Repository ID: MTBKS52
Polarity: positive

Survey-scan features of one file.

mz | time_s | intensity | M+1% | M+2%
648.153 | 266 | 2.2e1 | - | -
177.056 | 266 | 1.1e1 | - | -
785.209 | 266 | 2.1e1 | - | -
576.121 | 266 | 1.1e1 | - | -
413.111 | 266 | 8.1e0 | - | -
155.011 | 267 | 2.1e1 | - | -
518.223 | 267 | 8.1e0 | - | -
579.173 | 267 | 2.9e1 | - | -
102.095 | 268 | 1.9e1 | - | -
565.151 | 268 | 2.8e1 | - | -
128.955 | 269 | 3.3e1 | - | -
736.747 | 269 | 2.0e1 | - | -
803.220 | 270 | 9.1e0 | - | -
483.243 | 270 | 4.2e1 | - | -
201.014 | 270 | 1.4e1 | - | -
737.737 | 270 | 7.1e0 | - | -
771.210 | 271 | 3.4e1 | - | -
566.170 | 271 | 1.1e1 | - | -
653.132 | 271 | 2.7e1 | - | -
115.965 | 271 | 1.0e1 | - | -
100.511 | 273 | 9.0e0 | - | -
819.197 | 273 | 5.1e0 | - | -
130.969 | 273 | 2.8e1 | - | -
102.096 | 273 | 2.6e1 | - | -
611.167 | 274 | 3.0e1 | - | -
114.977 | 274 | 1.2e1 | - | -
147.045 | 274 | 7.1e0 | - | -
758.211 | 274 | 4.1e1 | - | -
155.007 | 274 | 2.4e1 | - | -
609.176 | 275 | 3.2e1 | - | -
771.696 | 275 | 5.1e0 | - | -
112.017 | 275 | 1.5e1 | - | -
130.971 | 276 | 3.3e1 | - | -
201.014 | 276 | 1.4e1 | - | -
111.986 | 276 | 1.2e1 | - | -
363.143 | 277 | 1.2e1 | - | -
370.249 | 278 | 4.2e1 | - | -
625.187 | 278 | 3.9e1 | - | -
114.970 | 278 | 7.1e0 | - | -
110.023 | 279 | 1.3e1 | - | -
107.073 | 279 | 8.1e0 | - | -
241.888 | 279 | 6.1e0 | - | -
358.151 | 280 | 4.5e1 | - | -
759.215 | 280 | 3.2e1 | - | -
137.061 | 280 | 1.4e1 | - | -
169.984 | 280 | 1.1e1 | - | -
325.138 | 280 | 6.4e0 | - | -
759.197 | 280 | 3.6e1 | - | -
115.972 | 280 | 1.0e1 | - | -
578.190 | 280 | 9.1e0 | - | -
165.057 | 281 | 1.6e1 | - | -
142.968 | 282 | 8.2e0 | - | -
111.019 | 282 | 2.5e1 | - | -
100.509 | 282 | 8.1e0 | - | -
111.986 | 283 | 1.2e1 | - | -
139.966 | 283 | 6.6e0 | - | -
114.975 | 284 | 1.1e1 | - | -
831.240 | 285 | 3.1e1 | - | -
186.964 | 285 | 2.6e1 | - | -
112.963 | 285 | 7.1e0 | - | -
117.958 | 285 | 6.1e0 | - | -
142.957 | 285 | 7.1e0 | - | -
115.966 | 286 | 9.4e0 | - | -
480.122 | 286 | 2.7e1 | - | -
595.176 | 287 | 3.9e1 | - | -
801.229 | 287 | 2.6e1 | - | -
182.985 | 287 | 1.5e1 | - | -
112.020 | 287 | 1.4e1 | - | -
235.195 | 287 | 4.1e0 | - | -
130.973 | 287 | 3.4e1 | - | -
102.095 | 287 | 2.0e1 | - | -
577.165 | 288 | 3.6e1 | - | -
185.992 | 288 | 1.2e1 | - | -
100.508 | 288 | 9.1e0 | - | -
130.011 | 289 | 9.1e0 | - | -
652.420 | 289 | 1.6e1 | - | -
111.983 | 289 | 1.4e1 | - | -
758.024 | 290 | 1.4e1 | 43 | -
856.145 | 290 | 3.5e1 | - | -
857.135 | 290 | 2.0e1 | - | -
115.970 | 290 | 7.8e0 | - | -
679.094 | 291 | 2.7e1 | 46 | 38
428.074 | 291 | 2.5e1 | - | -
833.210 | 291 | 2.2e1 | - | -
165.057 | 291 | 5.2e0 | - | -
678.098 | 291 | 3.1e1 | - | -
1601.442 | 291 | 2.4e1 | - | -
195.066 | 291 | 1.6e1 | - | -
782.143 | 291 | 6.1e0 | - | -
1541.413 | 292 | 3.8e1 | - | -
800.205 | 292 | 3.3e1 | - | -
1263.337 | 292 | 3.2e1 | - | -
797.667 | 292 | 2.2e1 | - | -
1596.303 | 292 | 1.5e1 | - | -
824.627 | 292 | 9.1e0 | - | -
201.009 | 292 | 9.1e0 | - | -
755.192 | 292 | 6.1e0 | - | -
787.201 | 293 | 1.4e1 | - | -
793.209 | 293 | 3.0e1 | - | -
413.074 | 293 | 2.8e1 | - | -
